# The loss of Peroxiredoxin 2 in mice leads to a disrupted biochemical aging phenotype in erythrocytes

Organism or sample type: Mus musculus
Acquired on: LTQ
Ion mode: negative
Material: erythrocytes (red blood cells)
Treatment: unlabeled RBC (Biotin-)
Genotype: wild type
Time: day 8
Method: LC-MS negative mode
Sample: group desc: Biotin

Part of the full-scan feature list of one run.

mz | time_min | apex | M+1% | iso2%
168.1 | 0.65 | 2.2e4 | - | -
195.9 | 0.66 | 6.4e4 | - | -
193.8 | 0.66 | 5.6e4 | - | -
182.0 | 0.66 | 4.1e4 | - | -
462.4 | 0.66 | 3.9e4 | - | -
515.4 | 0.66 | 3.3e4 | - | -
460.4 | 0.66 | 3.2e4 | - | -
197.9 | 0.66 | 2.9e4 | - | -
461.5 | 0.66 | 2.8e4 | - | -
463.6 | 0.66 | 2.5e4 | - | -
565.2 | 0.66 | 2.3e4 | - | -
513.1 | 0.66 | 2.3e4 | - | -
514.7 | 0.66 | 2.1e4 | - | -
197.2 | 0.66 | 2.1e4 | - | -
99.2 | 0.66 | 1.9e5 | 5 | -
140.1 | 0.66 | 2.9e4 | - | -
215.0 | 0.67 | 4.3e4 | - | -
396.6 | 0.67 | 3.2e4 | - | -
216.9 | 0.67 | 2.5e4 | - | -
231.0 | 0.67 | 2.5e4 | - | -
109.1 | 0.67 | 2.4e4 | - | -
394.8 | 0.67 | 2.4e4 | - | -
201.0 | 0.67 | 1.7e4 | - | -
305.2 | 0.68 | 1.5e5 | - | -
125.1 | 0.68 | 1.2e5 | 11 | -
119.0 | 0.68 | 9.5e4 | - | -
633.2 | 0.68 | 6.7e4 | 51 | -
346.9 | 0.68 | 4.9e4 | - | -
218.9 | 0.68 | 4.6e4 | - | -
649.2 | 0.68 | 4.1e4 | - | -
127.1 | 0.68 | 4.1e4 | - | -
202.9 | 0.68 | 3.6e4 | - | -
137.1 | 0.68 | 3.6e4 | - | -
334.6 | 0.68 | 3.3e4 | - | -
506.0 | 0.68 | 2.9e4 | - | -
220.9 | 0.68 | 2.9e4 | - | -
587.1 | 0.68 | 2.8e4 | - | -
655.3 | 0.68 | 2.6e4 | - | -
483.5 | 0.68 | 2.4e4 | - | -
412.7 | 0.68 | 2.1e4 | - | -
497.8 | 0.68 | 2.0e4 | - | -
234.8 | 0.68 | 1.9e4 | - | -
530.5 | 0.68 | 1.8e4 | - | -
145.0 | 0.68 | 4.2e5 | - | -
244.8 | 0.68 | 1.9e5 | 14 | 14
228.8 | 0.68 | 1.2e5 | - | -
344.6 | 0.68 | 1.2e5 | - | -
366.5 | 0.68 | 8.2e4 | - | -
604.2 | 0.68 | 6.8e4 | 28 | -
450.5 | 0.68 | 4.4e4 | 28 | -
360.8 | 0.68 | 3.9e4 | - | -
382.6 | 0.68 | 3.7e4 | - | -
282.7 | 0.68 | 3.7e4 | - | -
472.6 | 0.68 | 3.4e4 | - | -
626.1 | 0.68 | 3.3e4 | 50 | -
603.6 | 0.68 | 3.2e4 | - | -
504.5 | 0.68 | 3.0e4 | - | -
642.1 | 0.68 | 2.9e4 | - | -
572.5 | 0.68 | 2.9e4 | 51 | -
566.5 | 0.68 | 2.9e4 | - | -
652.3 | 0.68 | 2.8e4 | - | -
619.7 | 0.68 | 2.8e4 | - | -
549.7 | 0.68 | 2.7e4 | - | -
488.6 | 0.68 | 2.7e4 | 52 | -
694.4 | 0.68 | 2.7e4 | - | -
673.3 | 0.68 | 2.7e4 | - | -
676.5 | 0.68 | 2.6e4 | 49 | -
596.4 | 0.68 | 2.5e4 | - | -
501.7 | 0.68 | 2.4e4 | - | -
600.3 | 0.68 | 2.4e4 | - | -
667.8 | 0.68 | 2.3e4 | - | -
428.6 | 0.68 | 2.3e4 | - | -
534.1 | 0.68 | 2.3e4 | - | -
741.5 | 0.68 | 2.2e4 | 67 | -
624.5 | 0.68 | 2.2e4 | - | -
496.7 | 0.68 | 2.1e4 | - | -
680.2 | 0.68 | 2.1e4 | - | -
536.5 | 0.68 | 2.1e4 | - | -
564.5 | 0.68 | 2.1e4 | - | -
492.6 | 0.68 | 2.0e4 | - | -
643.3 | 0.68 | 2.0e4 | - | -
462.6 | 0.68 | 2.0e4 | - | -
734.6 | 0.68 | 2.0e4 | - | -
567.8 | 0.68 | 2.0e4 | - | -
658.3 | 0.68 | 2.0e4 | - | -
764.6 | 0.68 | 2.0e4 | - | -
586.3 | 0.68 | 2.0e4 | - | -
718.1 | 0.68 | 2.0e4 | - | -
666.6 | 0.68 | 2.0e4 | - | -
368.7 | 0.68 | 2.0e4 | - | -
543.9 | 0.68 | 1.9e4 | - | -
256.7 | 0.68 | 1.9e4 | - | -
540.5 | 0.68 | 1.9e4 | - | -
583.7 | 0.68 | 1.9e4 | - | -
487.9 | 0.68 | 1.8e4 | - | -
662.6 | 0.68 | 1.8e4 | - | -
699.2 | 0.68 | 1.8e4 | - | -
654.6 | 0.68 | 1.7e4 | - | -
630.7 | 0.68 | 1.7e4 | - | -
591.6 | 0.68 | 1.7e4 | - | -
